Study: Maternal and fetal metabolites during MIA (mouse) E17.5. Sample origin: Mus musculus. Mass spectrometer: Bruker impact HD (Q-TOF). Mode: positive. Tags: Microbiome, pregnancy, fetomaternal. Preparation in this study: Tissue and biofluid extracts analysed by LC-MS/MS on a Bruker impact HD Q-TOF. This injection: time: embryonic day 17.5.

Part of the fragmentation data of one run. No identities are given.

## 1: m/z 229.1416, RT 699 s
145.955 124
148.066 112
181.982 88
186.986 108
187.986 136
188.075 116
190.122 92
194.126 116
211.116 72
229.142 999

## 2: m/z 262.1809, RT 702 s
133.101 126
144.053 113
161.095 174
176.119 156
189.094 330
194.004 113
220.164 130
221.073 122
256.915 117
262.177 999

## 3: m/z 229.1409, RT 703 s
99.006 110
119.976 95
141.984 68
147.951 76
163.967 95
181.980 46
184.887 84
186.987 125
188.896 68
229.143 999

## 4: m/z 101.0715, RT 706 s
100.077 103
100.495 41
100.515 120
101.071 999

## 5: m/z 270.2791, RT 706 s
112.073 105
135.006 296
156.109 139
158.987 91
162.094 81
183.208 172
191.178 100
247.914 67
268.264 86
270.276 999

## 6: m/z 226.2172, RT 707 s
140.994 128
143.001 156
143.957 252
154.126 128
161.970 426
162.955 133
163.963 183
184.207 197
184.990 270
226.218 999

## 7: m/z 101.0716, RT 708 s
88.003 24
101.071 999

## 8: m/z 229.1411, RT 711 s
116.971 59
119.976 239
182.893 103
184.168 99
186.982 180
188.053 92
190.904 103
210.145 162
211.016 66
229.144 999

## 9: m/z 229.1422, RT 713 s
110.098 85
114.980 75
118.966 105
119.978 72
143.008 72
162.103 92
163.961 105
186.979 147
226.950 92
229.143 999

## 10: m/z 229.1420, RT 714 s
81.071 63
133.977 92
148.092 97
151.153 92
171.119 66
186.975 103
190.903 155
213.091 69
227.127 83
229.141 999

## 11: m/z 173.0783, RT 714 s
87.046 174
111.923 36
114.102 95
131.076 85
132.944 43
173.081 999

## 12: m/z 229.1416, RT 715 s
82.063 64
97.067 71
100.079 67
119.978 92
130.089 92
145.955 99
148.088 81
186.983 141
189.110 88
229.141 999

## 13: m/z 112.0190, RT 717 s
88.005 763
89.003 316
97.011 999
98.007 358
100.011 266
106.016 578
107.012 350
109.019 582
110.015 261
112.018 181

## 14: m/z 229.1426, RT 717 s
80.949 85
118.949 85
147.035 94
153.127 73
155.974 61
162.999 79
181.975 130
183.173 70
186.967 73
229.143 999

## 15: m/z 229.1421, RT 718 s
120.093 85
142.990 85
148.095 115
163.969 79
182.896 64
188.894 70
189.115 67
205.997 64
211.171 94
229.142 999

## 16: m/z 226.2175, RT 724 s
80.948 80
90.980 107
116.976 115
129.970 146
143.961 138
158.967 89
184.029 138
184.985 80
209.164 129
226.216 999

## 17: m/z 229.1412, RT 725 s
120.973 94
124.095 94
126.135 101
142.987 156
145.952 120
163.964 166
184.883 59
190.103 88
205.997 65
229.140 999

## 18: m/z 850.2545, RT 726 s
223.065 307
225.043 256
285.009 296
299.063 542
355.073 838
356.067 290
371.102 999
372.101 424
445.120 285
850.258 302

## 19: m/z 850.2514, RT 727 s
223.065 267
281.052 287
299.062 429
355.072 674
356.065 253
371.101 999
372.098 430
429.085 407
445.120 525
850.251 298

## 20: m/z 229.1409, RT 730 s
119.977 93
145.949 144
148.089 251
159.093 68
163.967 57
186.057 83
187.088 79
187.985 83
189.116 86
229.142 999

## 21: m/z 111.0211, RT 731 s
79.000 376
87.004 463
87.941 478
88.005 521
89.005 261
97.009 652
97.999 492
106.017 999
109.020 666
111.018 420

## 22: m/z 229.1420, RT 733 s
91.982 103
119.973 112
130.958 52
145.954 73
148.089 197
182.895 70
186.975 52
189.112 61
229.143 999

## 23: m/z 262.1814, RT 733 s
124.050 120
189.096 93
194.943 133
210.880 138
217.158 120
219.167 84
238.000 178
245.148 129
245.893 84
262.183 999

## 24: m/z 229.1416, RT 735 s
118.939 65
119.978 397
133.974 89
137.987 96
148.090 75
149.082 113
163.963 55
186.987 219
229.140 999

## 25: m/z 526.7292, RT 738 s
80.949 186
188.907 158
190.901 999
191.901 327
208.913 155
223.095 183
286.993 134
318.773 138
524.320 155
524.822 231

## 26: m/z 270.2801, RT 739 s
82.946 68
104.993 99
135.005 174
139.150 71
155.049 68
175.141 68
210.164 90
226.256 118
268.263 118
270.283 999

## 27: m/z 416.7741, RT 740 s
80.947 999
82.947 284
107.967 166
119.084 328
132.990 255
248.890 147
250.862 196
347.961 215
414.327 176
415.207 147

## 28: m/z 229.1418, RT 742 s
103.966 31
119.975 79
128.964 51
129.975 77
148.088 88
167.066 71
171.066 77
190.003 45
211.126 74
229.140 999

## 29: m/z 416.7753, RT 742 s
80.947 999
82.946 97
138.064 111
140.904 97
172.118 119
229.112 101
248.858 162
300.801 115
414.297 101
415.226 97

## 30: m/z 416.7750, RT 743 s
80.948 999
82.946 237
119.088 101
164.932 101
189.005 95
190.904 322
297.095 101
370.191 120
414.329 111
415.190 240

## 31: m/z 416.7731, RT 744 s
80.950 999
172.115 135
190.898 145
193.119 159
197.033 125
257.851 150
269.072 164
275.069 164
288.813 154
415.217 140

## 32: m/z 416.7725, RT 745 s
80.948 999
82.946 75
164.928 69
227.187 69
248.863 105
249.041 84
250.040 69
299.164 69
415.181 111
415.266 147

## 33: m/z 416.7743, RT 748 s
80.948 999
82.948 219
90.979 327
119.089 149
132.988 163
190.904 462
196.862 131
208.911 229
415.196 126
415.261 131

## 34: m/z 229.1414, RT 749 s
107.967 160
119.972 217
120.976 104
135.051 122
162.018 108
188.041 146
190.902 99
192.115 118
200.971 118
229.140 999

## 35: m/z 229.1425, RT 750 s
117.020 73
119.973 76
133.937 63
162.998 66
163.970 53
182.120 83
184.891 93
214.130 93
229.141 999

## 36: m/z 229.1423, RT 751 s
114.969 64
130.086 131
145.954 83
148.084 173
158.969 77
165.959 147
168.073 99
184.886 93
186.213 83
229.139 999

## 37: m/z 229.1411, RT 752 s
80.947 49
90.980 65
99.004 52
114.974 55
130.087 50
134.017 41
163.959 59
186.986 73
192.131 46
229.141 999

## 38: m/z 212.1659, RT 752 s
80.941 106
97.100 85
130.088 999
153.161 53
212.169 804

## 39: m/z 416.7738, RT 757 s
80.948 999
82.947 492
156.100 164
184.888 188
190.902 647
191.027 150
191.907 140
193.081 145
242.280 154
415.202 439

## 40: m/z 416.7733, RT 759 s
80.949 999
90.977 180
123.080 124
135.012 203
167.065 120
190.904 336
256.822 120
284.816 129
298.033 166
415.219 221

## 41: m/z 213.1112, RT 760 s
83.083 102
86.100 89
90.906 98
94.067 102
130.086 999
132.092 111
153.165 102
170.192 327
177.124 102
213.112 714

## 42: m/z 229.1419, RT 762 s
119.975 137
123.114 96
129.973 108
145.953 61
148.078 102
163.088 64
170.070 64
186.977 99
187.979 73
229.139 999

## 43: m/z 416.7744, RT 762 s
80.949 999
131.069 153
190.904 327
206.047 126
247.099 131
248.856 188
272.958 161
329.152 148
330.127 131
415.232 131

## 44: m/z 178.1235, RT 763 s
119.050 106
135.092 151
135.931 103
138.906 52
153.938 50
171.947 56
178.127 999

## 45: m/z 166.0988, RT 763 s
80.952 99
124.090 887
125.081 171
148.089 177
150.067 177
166.098 999

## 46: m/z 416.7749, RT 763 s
80.949 999
82.948 247
107.966 105
149.045 133
242.848 114
285.134 75
359.251 75
414.304 111
415.186 92
415.233 189

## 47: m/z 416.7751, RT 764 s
80.949 999
82.947 129
106.963 77
132.992 84
205.921 161
256.958 80
306.854 96
322.927 103
372.833 87
415.237 157

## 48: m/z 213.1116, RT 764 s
130.087 999
131.028 77
135.082 77
145.045 84
170.191 365
171.193 57
179.099 50
190.921 104
211.130 94
213.112 942

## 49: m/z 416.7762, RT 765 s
80.948 999
82.945 458
90.976 177
176.027 153
190.901 458
200.123 182
208.920 167
246.103 148
414.964 162
415.206 172

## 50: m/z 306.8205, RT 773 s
80.948 999
82.947 110
138.909 477
140.069 114
174.040 143
177.018 110
220.092 110
305.165 587
305.246 122
305.295 216

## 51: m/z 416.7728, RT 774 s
80.949 999
82.943 134
135.006 211
158.966 113
190.903 186
191.914 109
202.891 155
414.170 176
414.281 134
415.191 250

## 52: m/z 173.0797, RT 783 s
78.076 50
87.047 101
121.111 83
133.932 75
149.937 93
157.125 79
173.078 999

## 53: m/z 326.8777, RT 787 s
80.950 149
90.977 999
98.914 234
158.963 661
251.069 188
251.899 234
260.944 143
271.108 162
325.125 182
325.361 195

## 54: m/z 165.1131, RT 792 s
81.036 81
83.063 78
91.103 90
119.975 73
121.060 75
124.080 119
125.089 163
137.984 73
148.084 128
165.116 999

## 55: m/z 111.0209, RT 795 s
87.006 828
88.100 314
96.010 971
97.010 685
99.011 942
101.010 999

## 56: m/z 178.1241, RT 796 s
119.047 81
135.923 76
161.971 44
178.125 999

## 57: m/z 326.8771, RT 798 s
90.978 999
135.003 196
158.963 341
190.906 100
234.064 90
268.901 117
268.976 79
279.905 145
325.144 114
325.287 103

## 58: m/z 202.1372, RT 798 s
82.945 71
115.981 71
120.058 226
122.053 84
133.971 100
135.010 150
143.978 92
157.112 167
197.992 67
202.134 999

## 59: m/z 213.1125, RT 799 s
83.083 55
97.102 48
124.114 60
129.047 58
130.086 999
170.186 113
172.200 60
213.114 496

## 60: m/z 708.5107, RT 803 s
327.080 215
439.200 338
495.266 668
551.334 475
552.337 236
607.395 590
608.388 217
663.456 995
664.458 347
708.512 999

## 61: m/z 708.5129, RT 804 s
383.147 241
439.201 197
495.270 707
496.264 318
551.329 659
607.386 657
608.400 242
663.456 861
664.459 443
708.510 999

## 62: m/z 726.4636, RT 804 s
685.438 999
686.438 431
687.442 119

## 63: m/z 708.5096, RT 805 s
383.137 172
439.205 352
495.267 442
551.335 246
552.335 208
607.395 267
608.394 128
663.452 673
664.450 153
708.516 999

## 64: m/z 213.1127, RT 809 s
111.119 55
130.088 999
145.048 42
170.188 59
172.091 79
172.914 44
183.088 46
186.107 50
213.114 621

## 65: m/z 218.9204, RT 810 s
82.944 999
90.982 147
132.985 123
175.098 99
176.958 104
177.125 95
179.127 109
200.924 104

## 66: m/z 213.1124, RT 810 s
83.086 85
129.050 66
130.086 999
131.091 91
147.945 78
155.975 75
172.087 75
195.097 85
196.108 78
213.115 664

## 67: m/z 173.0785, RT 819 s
87.049 207
149.939 77
173.078 999

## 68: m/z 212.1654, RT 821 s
97.103 103
130.085 999
131.091 103
153.168 59
212.168 985

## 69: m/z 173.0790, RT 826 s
87.046 138
128.143 110
148.977 65
173.082 999

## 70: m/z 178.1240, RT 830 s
149.120 48
178.123 999

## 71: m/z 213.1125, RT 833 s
97.093 70
110.102 80
130.087 999
145.043 153
152.120 118
170.193 265
172.088 94
180.106 70
197.108 77
213.113 978

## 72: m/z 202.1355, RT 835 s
86.990 92
120.058 669
128.145 82
131.971 85
133.977 71
149.982 65
159.975 116
197.996 71
200.193 109
202.137 999

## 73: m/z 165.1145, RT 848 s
76.998 73
83.061 102
120.080 73
121.087 99
123.901 76
124.084 409
125.082 119
145.954 59
165.117 999

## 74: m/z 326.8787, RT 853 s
90.978 999
118.975 166
158.965 726
183.106 146
190.894 136
225.877 132
259.979 156
261.891 307
284.999 136
325.163 278

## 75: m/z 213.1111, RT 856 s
83.086 89
105.039 78
130.088 999
132.094 75
140.103 72
152.061 86
170.193 200
172.074 64
195.130 86
213.112 968

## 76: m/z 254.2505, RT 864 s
80.948 185
83.088 78
168.982 107
172.095 200
172.168 107
184.886 89
184.979 78
210.223 103
212.241 232
254.250 999

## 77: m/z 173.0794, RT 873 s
87.044 120
113.073 120
131.980 91
149.938 91
154.122 54
173.079 999

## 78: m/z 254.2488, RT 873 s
82.947 346
84.087 372
115.964 372
138.909 320
171.113 359
172.091 999
173.106 333
195.134 346
212.243 487
251.307 346

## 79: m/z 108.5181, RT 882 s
86.005 547
87.009 999
96.011 754

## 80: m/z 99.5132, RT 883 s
78.000 191
78.999 123
87.005 470
88.005 881
89.002 114
92.944 49
96.006 51
96.881 49
97.011 999
98.002 80

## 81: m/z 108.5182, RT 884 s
78.000 194
86.008 309
87.006 999
88.005 83
95.006 81
96.008 517
97.016 108
98.013 469
99.948 70
100.012 70

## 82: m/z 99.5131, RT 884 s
78.000 50
79.001 45
83.998 80
87.006 900
88.006 731
89.002 103
92.948 82
96.011 213
97.011 999
98.008 463

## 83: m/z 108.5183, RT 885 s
86.007 428
87.005 999
88.006 205
95.013 298
96.010 633
98.013 370
99.013 181
99.946 157
100.023 103
105.011 168

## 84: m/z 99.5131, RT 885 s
77.999 47
78.999 42
87.006 632
88.005 306
89.001 47
90.950 63
92.952 30
96.011 563
97.010 999
98.008 137

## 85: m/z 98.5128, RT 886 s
77.999 123
79.000 52
86.007 37
87.005 999
87.109 40
88.005 79
96.010 676
97.009 359

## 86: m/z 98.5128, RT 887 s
77.999 91
86.007 75
87.005 999
88.001 38
89.949 37
90.948 35
95.011 40
96.010 621
97.010 94

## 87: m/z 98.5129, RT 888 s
78.001 317
86.007 82
87.005 999
95.013 120
96.010 705
97.011 69

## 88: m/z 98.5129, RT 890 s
77.002 38
78.001 132
86.009 138
87.005 999
90.950 44
95.014 93
96.010 911
97.010 87

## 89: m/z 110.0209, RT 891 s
77.999 104
86.008 95
87.005 999
95.012 41
96.010 566
98.014 117
99.014 351
99.950 43
105.016 48

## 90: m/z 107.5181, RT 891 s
86.006 999
87.003 516
95.011 666
96.007 216
97.958 208
98.949 125
99.015 225

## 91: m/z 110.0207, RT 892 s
78.000 113
86.007 124
87.005 999
95.013 43
96.010 515
98.015 121
99.014 277
99.949 52
105.015 36
108.020 57

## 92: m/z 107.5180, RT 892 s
78.000 292
87.005 613
93.021 999
94.998 245
95.010 217
95.130 113
97.953 189

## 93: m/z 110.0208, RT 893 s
78.000 133
86.008 109
87.005 999
95.010 38
96.010 534
98.015 52
99.014 290
99.948 41

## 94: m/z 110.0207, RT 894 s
77.999 118
86.006 59
87.005 999
95.013 78
96.010 673
98.016 97
99.014 404
99.949 60
105.015 41
110.021 36

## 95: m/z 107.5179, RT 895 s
77.017 349
86.007 754
86.998 396
88.025 349
88.952 481
93.021 716
95.012 999
96.008 443
98.017 405
99.950 377

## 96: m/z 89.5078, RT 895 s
78.000 103
86.007 95
87.005 999

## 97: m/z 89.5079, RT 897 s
78.000 99
86.007 94
87.005 999

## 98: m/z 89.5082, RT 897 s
77.999 81
86.008 40
87.005 999

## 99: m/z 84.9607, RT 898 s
84.082 80
84.960 999

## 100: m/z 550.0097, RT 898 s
115.961 114
133.969 104
525.993 81
526.994 999
527.495 287
529.496 49
537.504 72
538.501 928
539.003 248
539.501 172
